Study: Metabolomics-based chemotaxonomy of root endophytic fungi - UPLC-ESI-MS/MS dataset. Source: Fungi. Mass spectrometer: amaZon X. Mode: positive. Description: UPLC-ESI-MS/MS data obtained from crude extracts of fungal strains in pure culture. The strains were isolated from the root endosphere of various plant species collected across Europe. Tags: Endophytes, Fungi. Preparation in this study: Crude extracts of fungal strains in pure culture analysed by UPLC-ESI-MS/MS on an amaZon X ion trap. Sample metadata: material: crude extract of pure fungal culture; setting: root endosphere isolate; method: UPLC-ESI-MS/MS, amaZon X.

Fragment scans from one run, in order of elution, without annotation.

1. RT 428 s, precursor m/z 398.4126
BIG PEAKS: m/z 157.0378,159.1110,211.0582,253.2063,326.1740,327.1945,382.1951,383.3312,396.2495
MID-SIZE PEAKS: m/z 351.2723

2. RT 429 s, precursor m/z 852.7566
BIG PEAKS: m/z 706.4076,707.3769
MID-SIZE PEAKS: m/z 398.3221
SMALL PEAKS: m/z 380.3702,399.3236,708.3387

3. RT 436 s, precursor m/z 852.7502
BIG PEAKS: m/z 706.4436,707.3845
MID-SIZE PEAKS: m/z 398.3019
SMALL PEAKS: m/z 399.2914,560.3771,708.4503

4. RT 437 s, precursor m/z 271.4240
BIG PEAKS: m/z 133.1465,161.1155,163.1805,183.1469,212.1210,215.0884,215.9904,252.0950,253.0995,254.2071

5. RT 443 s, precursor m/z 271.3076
BIG PEAKS: m/z 196.1171,251.1114
MID-SIZE PEAKS: m/z 121.0569,173.0219,209.1034,224.0346,229.0414,235.1304,240.0742,252.1459

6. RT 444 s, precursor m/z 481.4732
BIG PEAKS: m/z 267.1495,327.1616,421.2141,463.1836,465.1962
MID-SIZE PEAKS: m/z 326.1469,328.1464,403.2069,422.2471,462.1728

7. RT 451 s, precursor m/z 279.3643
BIG PEAKS: m/z 149.1370,195.0678,259.1156,260.1518,261.0792
MID-SIZE PEAKS: m/z 177.1109,193.2359,220.1353,243.1737,250.1605

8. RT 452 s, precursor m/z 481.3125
BIG PEAKS: m/z 267.1049,327.1977,389.9989,420.0891,421.1309,462.1135,463.2910,464.1319,465.0898
MID-SIZE PEAKS: m/z 435.9858

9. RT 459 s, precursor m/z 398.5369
BIG PEAKS: m/z 227.0321,286.1047,361.2116,379.1992,380.1011,381.1962,388.0947
MID-SIZE PEAKS: m/z 159.1307,177.0140,355.0122

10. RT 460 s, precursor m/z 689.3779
BIG PEAKS: m/z 318.1180,536.1646
MID-SIZE PEAKS: m/z 319.1156,389.1270,537.1915,670.2081,671.3220,672.1301
SMALL PEAKS: m/z 513.2524,671.0584

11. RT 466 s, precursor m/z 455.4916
BIG PEAKS: m/z 302.1587,419.2952,436.1964,437.2885,438.1859
MID-SIZE PEAKS: m/z 285.1322,394.0745,395.2284,438.3656,439.2881

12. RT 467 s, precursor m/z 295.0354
BIG PEAKS: m/z 207.0865,208.0765,277.1992
MID-SIZE PEAKS: m/z 164.9777,168.0636,209.0585,224.0782,275.1749,276.1907
SMALL PEAKS: m/z 192.9971

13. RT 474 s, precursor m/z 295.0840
BIG PEAKS: m/z 208.1019,275.1668,276.1769,277.1511
MID-SIZE PEAKS: m/z 192.1387,193.1134,194.0356,207.0401,209.0580,257.1639

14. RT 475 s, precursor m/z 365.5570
BIG PEAKS: m/z 329.0112,346.1951,346.6984,347.1304
MID-SIZE PEAKS: m/z 196.0130,202.0912,251.9946,290.0733,308.2305,348.1930

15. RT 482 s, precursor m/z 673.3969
BIG PEAKS: m/z 302.0999,520.1613
MID-SIZE PEAKS: m/z 521.1465
SMALL PEAKS: m/z 256.0710,303.1055,373.0882,390.0898,474.2795,628.3463,655.3105

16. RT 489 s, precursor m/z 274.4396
BIG PEAKS: m/z 256.2322
MID-SIZE PEAKS: m/z 102.0760
SMALL PEAKS: m/z 254.1685,255.1846,257.2249

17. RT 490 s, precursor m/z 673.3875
BIG PEAKS: m/z 302.1096,520.1826,654.2366,655.1374,656.1390
MID-SIZE PEAKS: m/z 507.1466,521.1113,636.0326,653.2882,655.3771

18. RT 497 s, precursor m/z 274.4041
BIG PEAKS: m/z 254.2158,255.1036,256.2270
MID-SIZE PEAKS: m/z 102.1232,106.1402
SMALL PEAKS: m/z 227.9414,228.8685,237.0338,245.0838,255.2685

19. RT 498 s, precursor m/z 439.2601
BIG PEAKS: m/z 267.0836,284.1620,285.1476,403.2351,420.2099,421.2766,422.2101
MID-SIZE PEAKS: m/z 265.1128,271.1929,283.2036

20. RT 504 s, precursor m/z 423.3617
BIG PEAKS: m/z 212.1468,241.0262,269.8350,275.0219,295.1279,295.3482,296.2427,351.1016,368.9988,406.3900

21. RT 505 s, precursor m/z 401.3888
BIG PEAKS: m/z 201.0418,329.0147
MID-SIZE PEAKS: m/z 129.0174,202.0673,311.0456,383.1738
SMALL PEAKS: m/z 183.0156,293.0122

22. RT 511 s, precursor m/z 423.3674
BIG PEAKS: m/z 267.1195,403.1965,404.3027,405.1702
MID-SIZE PEAKS: m/z 223.0980,265.0700,277.0936,295.1463,323.1186,377.1867

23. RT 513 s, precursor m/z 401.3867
BIG PEAKS: m/z 201.0567,246.0793,263.1038,383.2004
MID-SIZE PEAKS: m/z 245.1274,247.0172,311.1064,355.1497,382.1133,384.1959

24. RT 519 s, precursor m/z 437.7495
BIG PEAKS: m/z 285.1696,303.0637,419.1872
MID-SIZE PEAKS: m/z 267.0878,283.1208,284.1775,304.0811,420.1603,421.3197
SMALL PEAKS: m/z 418.2074

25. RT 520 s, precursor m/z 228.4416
BIG PEAKS: m/z 186.8539,191.1066,209.0810
MID-SIZE PEAKS: m/z 157.0532,171.0341,171.1817,177.1469,184.9147,195.2406,225.9595

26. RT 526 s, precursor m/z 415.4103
BIG PEAKS: m/z 119.0658
MID-SIZE PEAKS: m/z 120.0530,133.0500,277.0346,295.0339,397.2079
SMALL PEAKS: m/z 127.0070,258.9939,278.9797,296.0611

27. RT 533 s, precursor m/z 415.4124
BIG PEAKS: m/z 119.0902,295.0476
MID-SIZE PEAKS: m/z 133.0205,277.0350,397.1832
SMALL PEAKS: m/z 120.0769,127.0036,247.0039,279.0600,398.1396

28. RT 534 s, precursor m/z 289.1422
BIG PEAKS: m/z 106.0979,197.0504,225.0495,227.1242,242.0934,246.0935,257.0725,259.1050,260.0965,274.0605

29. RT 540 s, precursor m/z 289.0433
BIG PEAKS: m/z 213.0873,227.0768,269.1356
MID-SIZE PEAKS: m/z 228.1189,229.1418,241.1234,270.1254,271.1212
SMALL PEAKS: m/z 214.1124,259.1590

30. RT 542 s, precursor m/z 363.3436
BIG PEAKS: m/z 256.2345,300.1880,316.2297,327.2795,328.2246,331.1038,344.0511,344.2917,345.1461
MID-SIZE PEAKS: m/z 317.2321

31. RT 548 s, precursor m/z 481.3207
BIG PEAKS: m/z 267.1130,327.1369,421.2524
MID-SIZE PEAKS: m/z 238.1175,268.1099,326.1541,328.1594,403.1719,420.2335,463.2059

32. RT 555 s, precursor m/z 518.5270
BIG PEAKS: m/z 184.0446,500.2781
MID-SIZE PEAKS: m/z 501.2470
SMALL PEAKS: m/z 185.0674

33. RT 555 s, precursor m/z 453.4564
BIG PEAKS: m/z 187.1210,355.1689,356.2068
MID-SIZE PEAKS: m/z 188.0952,212.0482,226.0921,227.1221
SMALL PEAKS: m/z 197.0374,213.0342,225.0286

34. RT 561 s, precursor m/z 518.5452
BIG PEAKS: m/z 184.0470,500.3029,501.2892
SMALL PEAKS: m/z 502.3092

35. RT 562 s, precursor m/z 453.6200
BIG PEAKS: m/z 175.0937,187.0773,212.0897,355.2011
MID-SIZE PEAKS: m/z 176.0875,188.0715,213.0964,226.1485,356.2555,435.2337

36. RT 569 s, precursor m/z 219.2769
BIG PEAKS: m/z 109.0944,135.1202,137.0560,161.1374,172.9137,201.0291,201.2218
MID-SIZE PEAKS: m/z 145.0753,159.0185,163.1120

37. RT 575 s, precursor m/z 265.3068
BIG PEAKS: m/z 121.0751,135.0350,148.9961,152.9481,166.9760,176.9640,194.0713,194.9950,229.1651,247.2292

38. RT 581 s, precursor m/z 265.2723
BIG PEAKS: m/z 109.1238,135.0829,145.0713,159.1190,167.0645,173.1286,177.0464,194.0413,229.1669,247.1355

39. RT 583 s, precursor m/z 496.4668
BIG PEAKS: m/z 478.3683,479.3292
MID-SIZE PEAKS: m/z 236.1369
SMALL PEAKS: m/z 480.3472

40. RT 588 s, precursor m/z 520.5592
BIG PEAKS: m/z 184.0540,502.2934
MID-SIZE PEAKS: m/z 503.2728
SMALL PEAKS: m/z 185.0699

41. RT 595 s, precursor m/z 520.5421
BIG PEAKS: m/z 184.0539,502.3058
MID-SIZE PEAKS: m/z 503.2972
SMALL PEAKS: m/z 431.2545,504.3327

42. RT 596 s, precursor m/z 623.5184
BIG PEAKS: m/z 369.0463,423.1877,477.2834,495.2826,551.2634,569.1755
MID-SIZE PEAKS: m/z 478.2386,570.1873,576.2587,577.0502

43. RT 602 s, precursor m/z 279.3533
BIG PEAKS: m/z 135.0734,149.1171,177.0482,191.0579,208.0560,209.0526
MID-SIZE PEAKS: m/z 163.0068,169.1362,173.1126,207.0674

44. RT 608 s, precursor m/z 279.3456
BIG PEAKS: m/z 135.0910,207.0357,208.0685
MID-SIZE PEAKS: m/z 121.0615,145.1025,149.1083,177.0365,180.9783,191.0968,209.1127

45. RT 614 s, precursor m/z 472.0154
BIG PEAKS: m/z 208.0886,452.3007,454.3272,455.3440
MID-SIZE PEAKS: m/z 162.0685,172.0589,337.2831,424.3079,453.3156
SMALL PEAKS: m/z 236.0916

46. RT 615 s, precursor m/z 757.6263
BIG PEAKS: m/z 331.1581,419.1646,507.2148,508.2267,523.2101,645.2582,685.3182
MID-SIZE PEAKS: m/z 287.1158,479.2530,551.2574

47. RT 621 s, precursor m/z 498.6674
BIG PEAKS: m/z 480.3377,481.3353
MID-SIZE PEAKS: m/z 236.1193
SMALL PEAKS: m/z 482.3058

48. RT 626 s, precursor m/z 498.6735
BIG PEAKS: m/z 480.3697,481.3121
MID-SIZE PEAKS: m/z 236.1380
SMALL PEAKS: m/z 480.5862,482.3766

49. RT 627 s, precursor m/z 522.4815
BIG PEAKS: m/z 184.0308,504.2925
MID-SIZE PEAKS: m/z 505.2849
SMALL PEAKS: m/z 185.0648,433.3301

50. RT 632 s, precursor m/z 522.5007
BIG PEAKS: m/z 183.9952,504.2874
MID-SIZE PEAKS: m/z 505.3380
SMALL PEAKS: m/z 185.0107

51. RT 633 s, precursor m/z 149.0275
BIG PEAKS: m/z 105.7100

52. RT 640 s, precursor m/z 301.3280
BIG PEAKS: m/z 245.0550
MID-SIZE PEAKS: m/z 142.9980,171.0076,187.0846,217.0860,281.1410,283.1791,284.0854
SMALL PEAKS: m/z 255.1232,284.2298

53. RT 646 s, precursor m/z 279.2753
BIG PEAKS: m/z 148.9941,181.0386,204.9345,208.0284,209.0810
MID-SIZE PEAKS: m/z 121.0942,139.0456,167.0624,177.0902,207.0589

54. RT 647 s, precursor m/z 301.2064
BIG PEAKS: m/z 245.0284,253.0956,281.1819,282.3144,283.1747,298.2898
MID-SIZE PEAKS: m/z 183.1157,185.1105,255.1353,271.0949

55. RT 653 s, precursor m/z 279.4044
BIG PEAKS: m/z 148.9805,204.9709
MID-SIZE PEAKS: m/z 181.0584,208.0535,209.0955
SMALL PEAKS: m/z 150.0222,167.0219,204.0459,223.0939,243.2225

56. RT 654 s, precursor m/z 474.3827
BIG PEAKS: m/z 208.0702,339.2958,345.1794,454.3409,455.3145,456.3397,457.2961
MID-SIZE PEAKS: m/z 172.0579,313.2844,380.3578

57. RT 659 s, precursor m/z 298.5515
BIG PEAKS: m/z 149.1467,279.3046
MID-SIZE PEAKS: m/z 242.0169,270.2394,279.1157

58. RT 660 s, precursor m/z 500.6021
BIG PEAKS: m/z 482.3758,483.3638
MID-SIZE PEAKS: m/z 236.1153
SMALL PEAKS: m/z 484.3277

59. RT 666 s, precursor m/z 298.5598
BIG PEAKS: m/z 149.1462,172.0218,183.1064,187.0841,233.2409,243.0589,253.0531,279.0312,279.1918,280.1392

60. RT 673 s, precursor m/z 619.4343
BIG PEAKS: m/z 499.3198,500.3307,556.2266
MID-SIZE PEAKS: m/z 307.0734,557.2745,558.2828,601.3047
SMALL PEAKS: m/z 539.2448,602.2842,603.2605
